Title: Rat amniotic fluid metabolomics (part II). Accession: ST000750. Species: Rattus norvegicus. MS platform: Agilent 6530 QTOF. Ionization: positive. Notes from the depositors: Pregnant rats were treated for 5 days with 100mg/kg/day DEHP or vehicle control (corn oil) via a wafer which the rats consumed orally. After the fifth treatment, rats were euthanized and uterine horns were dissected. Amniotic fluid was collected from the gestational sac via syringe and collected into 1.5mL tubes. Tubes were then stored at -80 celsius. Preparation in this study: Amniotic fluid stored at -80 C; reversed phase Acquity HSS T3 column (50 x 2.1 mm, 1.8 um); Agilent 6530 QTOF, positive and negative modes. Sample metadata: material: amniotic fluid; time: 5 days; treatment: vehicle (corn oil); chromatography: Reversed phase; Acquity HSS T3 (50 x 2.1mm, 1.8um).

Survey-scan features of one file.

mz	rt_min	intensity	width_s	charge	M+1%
510.790	23.23	3.2e3	3	-	-
479.772	23.23	3.1e3	2	-	-
997.896	23.23	3.0e3	2	1	71
678.676	23.23	3.0e3	2	-	-
725.587	23.23	2.7e3	3	-	-
770.587	23.23	2.4e3	2	-	-
940.561	23.23	2.4e3	2	1	76
418.283	23.23	2.1e3	3	-	-
648.438	23.23	2.0e3	2	-	-
759.629	23.24	1.2e4	3	1	60
440.267	23.24	1.0e4	4	-	-
525.982	23.24	7.4e3	3	2	77
777.599	23.24	6.2e3	3	-	-
412.266	23.24	6.1e3	4	-	-
344.351	23.24	6.0e3	4	-	-
376.300	23.24	5.9e3	4	-	-
681.680	23.24	5.2e3	3	1	48
724.588	23.24	3.5e3	2	-	-
694.648	23.24	3.5e3	2	2	72
240.629	23.24	3.4e3	4	-	-
749.595	23.24	3.2e3	2	1	63
767.571	23.24	3.1e3	3	1	58
414.264	23.24	2.7e3	5	-	-
561.400	23.24	2.3e3	4	-	-
731.587	23.24	2.3e3	3	-	-
490.284	23.24	2.1e3	3	-	-
639.410	23.24	2.0e3	6	-	-
438.269	23.24	2.0e3	3	-	-
190.644	23.24	2.0e3	3	-	-
780.602	23.24	2.0e3	2	-	-
442.263	23.25	4.3e3	4	-	-
398.254	23.25	2.4e3	4	-	-
409.319	23.25	2.2e3	8	-	-
253.626	23.25	1.9e3	4	-	-
369.379	23.26	1.2e4	3	1	33
399.258	23.26	4.6e3	4	1	35
200.132	23.26	3.2e3	11	-	-
407.315	23.26	3.0e3	5	-	-
349.242	23.26	2.2e3	2	-	-
442.329	23.27	5.0e3	4	-	-
401.338	23.27	2.9e3	3	-	-
305.017	23.27	2.5e3	4	-	-
377.305	23.27	2.4e3	6	-	-
553.405	23.27	1.9e3	3	-	-
309.205	23.27	2.8e3	6	-	-
425.249	23.27	2.7e3	8	-	-
155.128	23.27	2.2e3	15	-	-
127.980	23.29	5.9e3	8	-	-
336.223	23.29	2.9e3	50	-	-
142.030	23.29	2.1e3	4	-	-
383.244	23.29	1.9e3	4	-	-
127.968	23.30	7.6e3	6	-	-
295.195	23.30	3.1e3	32	-	-
220.648	23.32	4.5e3	16	2	43
158.996	23.32	2.8e3	35	-	-
642.424	23.32	2.6e3	4	2	85
620.413	23.32	4.2e3	3	2	51
293.244	23.32	2.7e3	3	-	-
322.703	23.32	2.6e3	3	-	-
117.956	23.32	2.5e3	27	-	-
290.238	23.33	1.0e4	3	2	37
598.398	23.33	5.1e3	3	2	64
310.752	23.33	4.3e3	3	-	-
319.200	23.33	4.0e3	9	-	-
425.361	23.33	2.3e3	4	-	-
589.452	23.33	1.9e3	4	-	-
576.385	23.34	5.3e3	3	2	64
561.398	23.34	4.4e3	2	-	-
639.412	23.34	4.0e3	3	1	28
649.451	23.34	4.0e3	2	1	41
517.375	23.34	3.9e3	3	-	-
693.475	23.34	3.7e3	4	-	-
595.384	23.34	3.4e3	3	-	-
737.503	23.34	3.2e3	2	-	-
683.437	23.34	3.2e3	2	-	-
727.462	23.34	2.5e3	2	-	-
781.527	23.34	2.4e3	4	-	-
356.242	23.34	2.3e3	4	-	-
600.463	23.34	2.0e3	6	-	-
177.618	23.34	1.9e3	2	-	-
136.064	23.34	1.9e3	21	-	-
771.491	23.34	1.9e3	2	-	-
554.371	23.35	5.9e3	3	2	61
411.326	23.35	3.7e3	3	-	-
507.336	23.35	2.6e3	5	-	-
532.359	23.36	6.2e3	3	2	58
605.412	23.36	3.1e3	4	-	-
423.339	23.36	2.9e3	3	-	-
376.352	23.36	2.5e3	3	-	-
112.007	23.36	2.2e3	116	-	-
510.345	23.37	6.1e3	3	2	60
200.632	23.37	2.6e3	4	-	-
343.261	23.37	2.0e3	6	-	-
488.332	23.37	5.1e3	3	2	62
205.124	23.37	4.2e3	3	-	-
395.224	23.37	2.9e3	34	-	-
395.313	23.37	2.6e3	7	-	-
305.018	23.37	2.5e3	21	-	-
371.299	23.37	2.5e3	4	-	-
100.963	23.37	2.2e3	6	-	-
